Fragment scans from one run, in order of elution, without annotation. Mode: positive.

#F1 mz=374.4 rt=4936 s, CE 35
- dominant: 326.4,356.4
- minor: 175.2,212.4,266.1,280.3,282.5,297.3,307.7,312.3,325.1,328.2,330.4,338.2,339.1,343.1,357.1,374.3

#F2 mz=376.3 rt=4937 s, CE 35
- dominant: 327.3,341.3,357.5,359.1
- intermediate: 328.7,339.9
- minor: 150.8,241.1,249.6,255.4,269.2,283.0,308.8,320.1,331.1,345.4,358.3,365.7

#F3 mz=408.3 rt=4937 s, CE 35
- dominant: 257.2,265.1,341.4,390.3,391.2
- intermediate: 119.2,187.2,209.1,217.9,253.3,261.3,279.2,302.1,311.7,340.3,356.5,373.2,377.3

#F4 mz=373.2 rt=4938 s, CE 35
- dominant: 281.4,354.9,355.5
- intermediate: 173.1,201.2,265.3,279.2,287.3,304.4,310.0,327.2,337.3,338.3,341.1,341.9
- minor: 124.9

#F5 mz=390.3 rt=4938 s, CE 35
- dominant: 341.3
- intermediate: 358.8
- minor: 199.3,203.1,279.1,281.2,323.1,333.5,337.1,354.3,355.3,371.6,373.2

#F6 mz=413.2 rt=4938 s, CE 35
- dominant: 395.2
- intermediate: 178.2,209.0,240.8,265.2,303.1,311.2,325.1,351.4,367.8,369.2
- minor: 157.0,215.2,237.0,239.6,283.4,319.5,327.1

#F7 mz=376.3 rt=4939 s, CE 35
- dominant: 327.2,341.3,357.4,358.9
- intermediate: 196.2
- minor: 109.2,143.0,236.3,263.5,272.1,273.0,281.4,282.4,310.1,325.1,331.0,335.0,367.5

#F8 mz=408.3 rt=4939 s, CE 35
- dominant: 390.3
- intermediate: 200.8,215.4,225.1,262.1,277.0,278.0,287.2,323.1,341.3,350.5,373.3,389.6,391.1
- minor: 251.2,264.8,273.3

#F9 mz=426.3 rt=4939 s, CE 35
- dominant: 408.2
- intermediate: 245.1,281.4,338.1,339.2,340.3,366.3,369.5,372.3,395.3,398.1,409.2,411.1
- minor: 282.0,307.1,325.8,341.3,424.4

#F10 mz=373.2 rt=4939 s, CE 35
- dominant: 279.3,355.3
- intermediate: 175.2,197.1,237.9,313.2,319.2,323.3,327.2,337.3,356.1,364.0
- minor: 122.0,194.8,239.2,259.2,265.3,281.0

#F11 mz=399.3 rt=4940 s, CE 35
- dominant: 254.3,283.0,297.2,311.3,323.4,357.8,381.4
- intermediate: 140.9,241.3,254.9,266.0,269.1,285.2,310.0,313.4,325.5,353.4,362.9

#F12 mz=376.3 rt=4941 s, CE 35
- dominant: 341.3,359.0
- intermediate: 328.4,358.0
- minor: 152.8,175.1,213.4,251.2,313.3,319.1,327.2,334.9,345.5

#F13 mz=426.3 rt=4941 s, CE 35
- dominant: 408.2
- intermediate: 409.2
- minor: 146.8,223.4,238.1,245.2,259.0,269.3,325.4,328.5,337.2,339.2,364.5,377.4,381.4,385.3,395.3,411.3

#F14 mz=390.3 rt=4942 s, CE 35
- dominant: 341.4
- minor: 121.0,156.0,199.1,245.1,255.6,276.2,276.9,337.1,354.9,356.3,359.0,359.6,372.1,373.1

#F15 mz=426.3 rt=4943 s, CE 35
- dominant: 133.0,328.4,385.5,408.3,409.2
- intermediate: 171.2,193.0,215.3,298.1,326.4,336.4,361.9,381.3,386.2,390.3,391.1,403.9,417.6

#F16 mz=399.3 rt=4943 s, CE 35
- dominant: 381.3
- intermediate: 228.2,254.0,255.4,268.3,269.2,271.3,282.4,297.2,311.1,339.4,353.2,358.1
- minor: 276.9,283.3,313.3,327.3,363.1

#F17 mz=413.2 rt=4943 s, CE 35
- dominant: 395.3
- intermediate: 215.0,229.2,236.9,262.3,265.4,273.2,287.2,301.2,319.5,339.5,341.0,367.3
- minor: 173.2,192.3,256.2,269.3,297.3

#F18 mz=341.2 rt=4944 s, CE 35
- dominant: 324.3
- intermediate: 293.2,323.4
- minor: 122.7,147.0,161.1,173.0,189.0,224.5,232.3,247.2,248.4,275.2,283.3,286.6,307.3,311.1,325.3

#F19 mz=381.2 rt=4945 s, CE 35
- dominant: 363.3
- minor: 162.6,208.3,267.4,268.6,271.1,278.5,293.2,311.2,322.4,336.9,339.9,343.0,345.1,361.0,364.1,371.6

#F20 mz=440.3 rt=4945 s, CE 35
- dominant: 233.1,393.9,404.7,408.9,422.3
- intermediate: 135.0,163.0,219.0,257.2,299.4,345.1,353.2,372.9,383.3,385.1,405.4,409.6,425.5

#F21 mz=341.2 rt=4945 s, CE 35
- dominant: 324.3
- intermediate: 293.2
- minor: 94.8,106.9,109.3,128.7,147.1,161.2,183.3,207.8,218.3,245.2,248.2,300.6,306.3,307.2,311.3,325.2

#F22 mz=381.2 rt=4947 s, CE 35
- dominant: 363.3
- intermediate: 195.0,281.0
- minor: 123.2,149.0,171.9,208.0,253.1,267.2,285.0,293.0,303.1,317.3,321.5,323.3,336.5,340.1,372.2

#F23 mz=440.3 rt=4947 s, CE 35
- dominant: 421.3,422.3
- intermediate: 215.5,353.2,383.2,387.1,390.3,404.7,409.3
- minor: 201.0,279.0,312.0,363.1,366.0,367.3,412.0,423.2,431.3

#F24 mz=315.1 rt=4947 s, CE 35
- dominant: 297.0
- intermediate: 279.1
- minor: 170.8,183.9,201.1,244.4,251.4,255.4,256.2,257.2,268.7,273.0,274.1,280.2,283.3,284.3,294.9,298.3

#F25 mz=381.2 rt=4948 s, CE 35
- dominant: 363.3
- minor: 145.8,223.2,228.0,233.1,235.3,251.3,293.1,296.2,297.3,305.4,311.5,319.6,335.1,345.3,349.0,364.5,373.3

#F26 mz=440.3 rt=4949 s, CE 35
- dominant: 154.9,213.5,223.4,247.0,303.7,317.1,380.6,382.6,405.1,422.2,431.3
- intermediate: 131.3,346.4,355.4,357.4,367.4,402.4,423.3

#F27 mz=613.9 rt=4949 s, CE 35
- dominant: 237.0,379.4,477.9,493.4,505.6,595.5,596.5,614.1
- intermediate: 307.1

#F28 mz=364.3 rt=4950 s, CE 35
- dominant: 137.2,223.3,249.3,318.4,346.1
- intermediate: 179.8,197.2,211.2,243.2,258.8

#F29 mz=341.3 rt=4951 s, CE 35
- dominant: 325.2
- minor: 109.1,162.8,247.1,283.1,294.3,307.3,324.3

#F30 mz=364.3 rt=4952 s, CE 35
- dominant: 193.4,201.8,329.4,345.9,346.7
- intermediate: 109.2,124.1,134.9,169.3,181.1,199.0,225.0,229.2,238.5,265.2,294.2,320.9,355.5

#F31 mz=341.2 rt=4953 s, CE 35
- dominant: 325.2
- intermediate: 307.3
- minor: 144.3,149.3,173.2,218.1,312.4

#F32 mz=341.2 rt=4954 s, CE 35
- dominant: 323.4
- minor: 109.0,135.1,147.1,183.0,203.0,247.2,271.2,299.1,313.2

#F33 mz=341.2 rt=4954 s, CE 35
- dominant: 325.3
- minor: 137.0,174.3,211.4,232.1,247.3,255.1,293.7,297.3,307.4,312.2,324.6,334.4

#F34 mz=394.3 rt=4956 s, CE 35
- dominant: 341.3,377.0
- intermediate: 143.0,199.1,264.2,271.4,284.0,294.4,317.3,323.1,359.1,377.6
- minor: 335.8

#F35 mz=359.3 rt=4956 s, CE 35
- dominant: 341.2
- intermediate: 187.1,191.0,251.2,265.2
- minor: 134.8,155.1,198.1,207.0,247.5,253.4,285.1,310.4,313.3,315.2,323.2,335.9,341.9

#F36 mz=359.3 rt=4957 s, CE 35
- dominant: 341.2
- intermediate: 251.3,265.2
- minor: 187.3,201.3,247.2,288.9,310.1,315.2,323.3,341.9

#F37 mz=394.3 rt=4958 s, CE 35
- dominant: 269.5,273.4,341.3,358.2,366.2
- intermediate: 151.2,177.1,187.2,223.8,229.4,245.4,266.3,296.2,301.3,312.2,327.4,348.1,359.1

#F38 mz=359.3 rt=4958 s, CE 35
- dominant: 342.2
- intermediate: 157.2,230.2,251.2,293.2,329.2,343.1
- minor: 151.2,160.8,165.1,181.3,183.0,186.9,207.0,252.3,274.5,311.0,324.9

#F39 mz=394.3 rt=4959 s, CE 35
- dominant: 256.0,323.4,341.3,376.2,377.4
- intermediate: 157.0,199.1,200.1,271.2,307.2,327.1,345.0,348.3,349.5,353.1,359.2,370.7,385.5

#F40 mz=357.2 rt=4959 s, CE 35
- dominant: 341.4
- intermediate: 251.3,323.1,340.8
- minor: 108.9,149.1,200.9,233.2,239.3,247.3,253.4,265.3,273.2,296.2,314.3,315.3,318.2,326.9

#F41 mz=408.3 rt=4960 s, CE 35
- dominant: 144.8,251.3,261.5,265.3,341.3,358.5,372.6,390.6
- intermediate: 171.1,172.9,208.0,354.9

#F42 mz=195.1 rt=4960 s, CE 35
- dominant: 167.0
- minor: 149.1,177.1

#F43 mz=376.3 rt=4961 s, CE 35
- dominant: 341.3,357.5,359.0
- intermediate: 160.2,237.2,243.3,272.3,316.7,327.3
- minor: 92.6,124.8,135.0,151.1,200.9,227.2,283.9,305.1,313.3

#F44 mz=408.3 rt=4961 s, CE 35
- dominant: 341.3,390.2,391.0
- intermediate: 158.9,183.1,243.3,251.1,261.4,265.3,271.5,287.0,323.4,355.1,358.6,359.2,362.3,364.6,380.9

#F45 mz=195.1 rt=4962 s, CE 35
- dominant: 167.1
- minor: 138.1,149.1

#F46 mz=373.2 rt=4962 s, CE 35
- dominant: 169.0,279.1,355.2
- intermediate: 197.2,257.3,273.3,281.2,306.8,357.1
- minor: 157.1,171.3,183.1,187.1,235.2,243.1,297.3,309.4,337.4

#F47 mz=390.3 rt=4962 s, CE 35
- dominant: 341.3
- minor: 195.0,198.0,355.3,359.1,372.4,373.1

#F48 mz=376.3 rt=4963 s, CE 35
- dominant: 341.4,358.2,358.9
- intermediate: 242.9,323.2,327.2,359.5
- minor: 187.2,221.2,235.3,251.1,269.7,281.2,291.4,316.4

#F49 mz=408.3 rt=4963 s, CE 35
- dominant: 341.4,391.0
- intermediate: 156.9,175.3,185.4,187.2,203.2,209.1,239.3,285.2,299.3,355.2,359.2,364.3,373.3,386.8,390.3,397.4

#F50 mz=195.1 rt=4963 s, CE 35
- dominant: 167.0
- minor: 138.0,149.0

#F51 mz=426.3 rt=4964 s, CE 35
- dominant: 408.3,409.4
- intermediate: 155.2,238.0,243.1,297.2,313.3,337.5,359.4,381.2,382.5,404.2
- minor: 281.4,289.2,314.0,321.3,349.5,379.9

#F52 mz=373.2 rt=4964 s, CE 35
- dominant: 279.2,355.3
- intermediate: 159.2,175.1,217.2,265.0,327.1,350.0,356.2
- minor: 160.9,173.0,281.2,319.4,328.1,332.2,335.2,345.3,348.2

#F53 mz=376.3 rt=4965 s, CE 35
- dominant: 341.3,359.1
- intermediate: 327.1,357.9
- minor: 109.2,144.7,161.1,197.2,226.9,243.3,245.2,256.3,261.3,277.0,309.4,313.0,330.1,335.0

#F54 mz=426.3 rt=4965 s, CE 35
- dominant: 408.2,411.4
- intermediate: 281.5,289.1,314.3,339.6,344.9,354.0,355.2,359.2,364.4,368.0,380.2,390.3,391.3,395.2,407.1,409.1

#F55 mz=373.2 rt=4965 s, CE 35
- dominant: 279.3,281.1,355.3
- intermediate: 161.0,186.9,311.5,337.1
- minor: 166.2,172.6,184.8,189.1,197.2,213.1,223.1,269.3,275.1,286.0,315.3

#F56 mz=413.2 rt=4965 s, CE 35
- dominant: 395.3
- intermediate: 215.1,221.2,319.4,350.0,353.3,367.4,377.5,385.5,398.5
- minor: 170.3,279.2,283.1,285.5,291.4,314.8,325.0,381.2

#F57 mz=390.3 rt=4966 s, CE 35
- dominant: 341.3
- minor: 344.3,354.8,355.4,358.9,372.0,372.9

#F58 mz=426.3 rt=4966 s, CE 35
- dominant: 154.8,214.9,270.5,281.2,380.4,390.0,408.3,409.0
- intermediate: 124.2,134.9,248.1,305.6,328.5,352.0,367.4,377.5,390.6,417.5

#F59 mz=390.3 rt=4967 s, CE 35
- dominant: 341.3
- intermediate: 359.0
- minor: 355.2,372.3,373.3

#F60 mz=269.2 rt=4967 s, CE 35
- dominant: 251.2
- intermediate: 169.0,191.2,209.2,211.0,233.3
- minor: 95.0,109.1,149.1,150.9,181.2,193.2,196.9,213.2,215.1,225.0,227.0,269.2

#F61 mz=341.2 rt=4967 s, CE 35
- dominant: 324.3
- intermediate: 242.2
- minor: 107.9,170.2,178.4,187.4,188.1,231.2,275.4,293.2,306.7,325.3

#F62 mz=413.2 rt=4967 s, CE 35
- dominant: 395.3
- intermediate: 133.2,241.1,263.3,271.1,301.1,313.5,319.3,324.9,353.6,367.3,377.4,396.5
- minor: 228.9,243.0,265.2,291.4,298.2

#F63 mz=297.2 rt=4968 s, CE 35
- dominant: 279.2
- intermediate: 239.0,243.3
- minor: 142.8,149.0,169.0,171.1,183.2,191.0,197.1,209.2,211.2,220.8,234.9,237.2,251.0,253.0,260.9

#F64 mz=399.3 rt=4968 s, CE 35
- dominant: 381.4
- intermediate: 227.9,241.1,283.1,299.3,311.4,313.2,335.3,353.2,358.2,370.2
- minor: 255.1,269.1,275.0,325.7,327.3,355.0,390.9

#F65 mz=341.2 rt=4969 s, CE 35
- dominant: 324.3
- intermediate: 323.3
- minor: 107.0,147.0,162.1,163.0,189.2,231.0,245.2,247.1,248.2,293.1,296.3,305.7,306.5,311.2,313.3,325.2

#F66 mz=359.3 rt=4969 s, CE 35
- dominant: 342.3
- intermediate: 212.0,217.1,249.4,252.2,293.2,311.1,315.0,329.3,343.1
- minor: 195.0,207.4,251.1,265.2,269.2,275.1,289.3,325.1

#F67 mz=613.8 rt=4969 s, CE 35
- dominant: 325.3,345.3,453.4,553.3,566.1,577.2,579.6,595.5,596.4
- intermediate: 333.4,443.5

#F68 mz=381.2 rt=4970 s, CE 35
- dominant: 363.2
- intermediate: 364.4
- minor: 137.0,143.0,177.0,196.1,207.3,214.3,245.2,265.1,275.1,307.0,314.0,321.4,333.7,345.4,350.4,358.1

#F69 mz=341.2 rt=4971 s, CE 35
- dominant: 324.4
- intermediate: 258.2
- minor: 133.0,139.9,148.0,169.1,182.0,203.3,212.1,221.0,248.1,286.1,293.2,296.4,300.5,307.3,311.3,325.3

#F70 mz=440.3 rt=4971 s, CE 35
- dominant: 422.2
- intermediate: 191.0,196.9,201.1,208.9,241.3,281.3,312.8,330.0,353.2,380.2,387.1,394.9,405.3,409.1,416.7,421.3,432.0

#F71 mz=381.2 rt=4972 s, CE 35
- dominant: 363.3
- minor: 145.2,195.2,209.3,223.3,238.0,249.1,254.8,265.0,307.1,321.3,323.1,335.0,345.1,364.4

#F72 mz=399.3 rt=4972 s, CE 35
- dominant: 285.3,381.3
- intermediate: 141.1,199.3,227.2,248.5,256.2,283.3,287.3,297.1,305.4,310.8,323.2,339.6,345.6,367.3,382.2
- minor: 219.1

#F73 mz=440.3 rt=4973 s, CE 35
- dominant: 188.2,243.3,269.0,325.5,349.4,353.4,379.3,422.2,423.3,431.8
- intermediate: 255.3,283.2,351.3,357.0,366.0,391.4,394.2,404.7

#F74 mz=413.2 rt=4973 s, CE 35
- dominant: 229.0,265.3,339.2,394.7,395.4
- intermediate: 183.5,223.3,241.0,251.1,255.7,269.2,289.9,301.4,319.4,325.3,350.8,367.4,377.4

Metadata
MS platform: LTQ-FT (Thermo Fisher Scientific)
This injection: blank or medium control
Study: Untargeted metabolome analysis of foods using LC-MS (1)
